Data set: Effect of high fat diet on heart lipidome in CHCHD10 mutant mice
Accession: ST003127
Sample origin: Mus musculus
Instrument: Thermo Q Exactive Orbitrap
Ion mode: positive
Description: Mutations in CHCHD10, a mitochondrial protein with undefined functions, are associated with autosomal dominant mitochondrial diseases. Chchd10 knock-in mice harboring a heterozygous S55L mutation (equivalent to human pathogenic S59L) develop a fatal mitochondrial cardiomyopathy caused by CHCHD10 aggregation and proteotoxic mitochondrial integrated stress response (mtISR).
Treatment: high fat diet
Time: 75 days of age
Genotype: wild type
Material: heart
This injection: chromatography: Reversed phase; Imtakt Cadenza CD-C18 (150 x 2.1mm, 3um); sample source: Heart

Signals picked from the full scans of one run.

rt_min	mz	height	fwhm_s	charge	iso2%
1.85	348.0696	1.1e8	6	1	2
1.85	357.2487	1.2e7	8	1	2
1.85	695.1318	6.5e6	5	-	-
1.87	258.1095	3.4e7	5	1	-
1.91	296.0652	3.8e7	6	1	6
1.91	370.0515	9.6e6	8	1	-
1.91	386.0253	9.0e6	9	1	7
1.91	280.0913	8.3e6	8	1	-
1.97	348.9294	7.4e6	6	1	22
2.01	263.1456	2.3e7	8	1	1
2.01	307.0432	6.9e6	10	1	8
2.05	268.1034	3.0e7	8	1	1
3.20	386.2894	7.4e6	11	1	3
3.30	376.2586	1.8e8	10	1	3
3.30	477.3790	1.3e8	10	1	5
3.30	393.2849	1.1e8	10	1	3
3.30	463.3632	3.9e7	10	1	5
3.30	436.3160	2.2e7	10	1	5
3.30	421.3162	7.6e6	8	1	5
3.38	412.3048	6.2e6	11	1	3
3.44	415.2105	5.1e7	10	1	4
3.44	432.2371	1.5e7	10	1	4
3.46	460.2682	1.7e7	10	1	5
3.64	388.3050	8.9e6	12	1	4
3.91	370.2947	1.8e7	10	1	3
4.07	414.3208	1.1e7	14	1	3
4.16	396.3103	7.1e6	9	1	4
4.40	440.3366	9.2e6	14	1	-
4.69	372.3105	1.7e7	9	1	3
4.96	416.3363	2.0e7	13	1	4
5.02	568.3389	6.7e7	8	1	7
5.06	398.3258	1.3e7	10	1	4
5.20	448.3411	1.5e7	8	1	4
5.24	544.3388	5.5e7	7	1	6
5.24	526.2919	1.8e7	8	1	5
5.28	442.3517	5.2e7	13	1	5
5.32	424.3411	9.2e6	8	1	4
5.36	520.3389	7.4e7	8	1	5
5.40	570.3544	9.1e6	7	1	6
5.52	468.3675	1.4e7	11	1	5
5.58	520.3390	7.1e7	7	1	6
5.64	398.3258	6.7e6	8	1	3
5.72	570.3548	6.9e6	7	1	7
5.80	424.3415	1.9e7	9	1	4
5.88	400.3415	3.2e7	7	1	3
5.94	496.3391	2.6e7	7	1	5
6.02	426.3570	6.5e7	8	1	4
6.08	444.3675	2.7e7	11	1	4
6.12	522.3546	6.1e7	8	1	5
6.12	544.3366	6.3e6	7	1	-
6.18	496.3390	5.8e8	8	1	5
6.18	518.3208	5.2e7	8	1	4
6.18	534.2946	1.6e7	8	1	8
6.18	991.6701	1.5e7	6	1	16
6.18	1013.6521	7.7e6	6	1	18
6.22	452.3726	4.2e7	8	1	5
6.22	470.3832	2.7e7	9	1	5
6.30	529.3985	4.6e8	8	1	5
6.30	551.3802	3.9e7	8	1	6
6.30	567.3541	1.3e7	8	1	8
6.30	1057.7892	9.3e6	6	1	19
6.32	528.3926	2.9e7	8	-	-
6.34	522.3551	9.3e7	8	1	5
6.34	544.3363	8.8e6	8	1	6
6.39	454.2921	8.2e6	8	1	4
6.51	487.3518	7.5e7	8	1	4
6.51	509.3338	1.3e7	8	1	4
6.55	480.3084	7.8e6	8	1	5
6.59	480.3443	1.4e7	8	1	4
6.69	654.3309	4.9e7	8	1	8
6.69	637.3044	3.9e7	8	1	8
6.69	682.3623	1.8e7	8	1	9
6.69	738.4244	7.7e6	8	1	11
6.69	659.2858	6.7e6	8	1	9
6.71	426.3569	9.5e6	10	1	4
6.79	452.3729	8.1e6	10	1	5
6.79	623.3484	6.7e6	9	1	6
6.99	428.3732	5.1e7	10	1	4
7.08	454.3885	6.7e7	9	1	5
7.12	298.3463	1.5e7	10	1	2
7.18	524.3708	1.2e7	9	1	6
7.18	284.3308	8.4e6	9	1	2
7.32	480.4045	1.3e7	10	1	6
7.48	524.3706	5.3e8	9	1	5
7.48	562.3258	1.5e7	9	1	9
7.48	1047.7329	1.1e7	6	1	22
7.50	546.3520	5.4e7	9	1	5
7.50	1069.7146	6.5e6	6	1	24
7.78	740.5513	8.7e6	10	1	11
7.80	482.3240	2.7e7	8	1	4
7.92	696.5255	1.2e7	10	1	10
8.07	652.4994	1.4e7	9	1	9
8.23	608.4733	1.2e7	9	1	8
8.38	885.3670	6.6e6	10	1	18
8.44	564.4467	1.0e7	10	1	7
8.50	456.4044	2.0e7	10	1	5
8.50	482.4202	2.0e7	10	1	6
10.68	354.4091	7.3e6	16	1	4
12.49	338.3411	4.1e7	10	1	3
12.49	675.6752	1.7e7	9	1	12
12.67	828.5526	6.0e6	25	1	16
13.08	878.5680	1.3e7	11	1	19
13.26	804.5526	7.4e6	14	1	15
13.57	778.5368	1.4e7	13	1	-
13.69	854.5675	4.2e7	12	1	17
13.69	780.5517	1.7e7	13	1	14
13.93	804.5520	2.9e7	28	1	-
14.17	937.5267	7.3e6	20	1	15
14.19	702.5599	7.8e6	14	1	-
14.21	754.5361	9.6e6	13	1	12
14.25	852.5481	7.8e7	19	1	16
14.25	868.5226	1.8e7	19	-	-
14.25	701.5571	1.8e7	13	-	-
14.27	830.5671	2.1e9	13	1	16
14.33	869.5256	9.2e6	19	-	-
14.43	780.5515	3.0e7	20	1	13
14.43	876.5565	1.2e7	12	1	18
14.43	599.5017	1.1e7	12	1	10
14.44	881.5121	7.1e6	10	1	16
14.58	902.5726	1.7e7	13	1	18
14.58	625.5175	1.3e7	13	1	11
14.58	907.5280	1.0e7	13	1	17
14.58	885.5462	7.2e6	13	1	15
14.60	804.5516	4.5e7	12	1	-
14.60	762.5054	8.7e6	13	1	16
14.62	730.5362	2.9e7	13	1	12
14.82	792.5520	2.3e7	13	1	13
14.86	856.5822	2.9e7	13	1	19
14.91	844.5228	1.3e7	13	1	19
14.93	806.5675	9.0e8	13	1	15
14.93	828.5486	5.4e7	14	1	-
14.99	878.5720	7.1e6	14	1	-
14.99	601.5179	6.9e6	13	1	11
15.07	832.5822	1.4e8	13	1	16
15.07	854.5642	7.1e6	16	1	-
15.09	756.5520	7.6e7	24	1	12
15.09	818.5666	1.4e7	15	1	17
15.11	788.5209	1.6e8	13	1	13
15.11	780.5523	3.9e7	13	1	-
15.13	810.5012	2.4e7	14	1	13
15.13	826.4762	6.1e6	12	1	19
15.17	689.5578	2.1e7	12	1	11
15.38	782.5681	7.1e8	14	1	14
15.38	804.5492	4.6e7	14	1	-
15.38	814.5724	1.2e7	13	1	-
15.38	820.5229	1.0e7	14	1	27
15.42	570.5463	1.6e7	12	1	10
15.42	847.6016	8.8e6	13	1	14
15.44	852.5569	6.7e6	14	1	-
15.50	768.5530	1.3e7	13	1	13
15.52	882.5987	8.2e6	12	1	18
15.55	575.5026	2.7e7	12	1	9
15.55	764.5432	1.8e7	11	1	12
15.55	747.5162	7.7e6	12	1	14
15.57	769.4984	1.2e7	13	1	13
15.63	531.4072	1.3e7	22	1	5
15.71	788.5575	6.8e6	14	1	-
15.73	794.5676	1.3e7	18	1	14
15.77	786.5030	8.9e6	12	1	-
15.79	764.5208	4.5e7	12	1	14
15.81	755.5553	2.9e7	14	-	-
15.81	858.5988	2.5e7	12	1	17
15.83	756.5541	5.5e7	13	1	12
15.87	854.5647	1.7e7	7	1	19
15.91	744.5522	1.6e7	10	1	-
15.91	790.5372	1.5e7	12	1	13
15.92	844.5247	1.2e7	32	1	25
15.94	828.5493	5.7e7	30	1	-
16.04	806.5682	7.0e9	15	1	15
16.08	806.6465	4.7e7	14	1	-
16.08	806.6312	3.3e7	15	-	-
16.08	806.6692	1.7e7	14	-	-
16.10	759.5873	1.5e7	11	1	-
16.12	570.5464	3.0e7	13	1	7
16.17	770.5674	1.1e7	16	1	-
16.21	832.5828	8.0e8	13	1	15
16.21	740.5211	2.6e7	10	1	13
16.21	651.5339	1.4e7	10	1	16
16.21	911.5608	8.1e6	10	1	18
16.23	928.5897	2.0e7	12	1	20
16.25	854.5642	1.6e7	13	1	17
16.29	772.5265	4.0e7	12	1	14
16.39	706.5368	1.0e8	13	1	11
16.41	725.5555	3.5e7	8	1	10
16.46	703.5741	8.5e8	10	1	11
16.48	858.5988	5.7e7	9	1	18
16.50	858.5259	1.7e7	9	1	15
16.52	732.5528	1.1e8	24	1	12
16.54	836.5418	3.7e8	13	1	15
16.54	738.6459	2.1e8	11	1	12
16.54	651.5338	8.8e6	13	1	12
16.58	737.6400	9.1e6	11	-	-
16.60	804.5499	3.0e7	10	1	-
16.64	782.5685	5.0e9	13	1	14
16.71	909.5446	8.0e6	15	1	22
16.73	904.5893	3.5e8	11	1	16
16.73	627.5339	3.4e8	11	1	12
16.73	887.5629	1.6e8	11	1	18
16.73	729.5895	7.8e7	11	1	10
16.73	830.5650	6.5e6	15	1	-
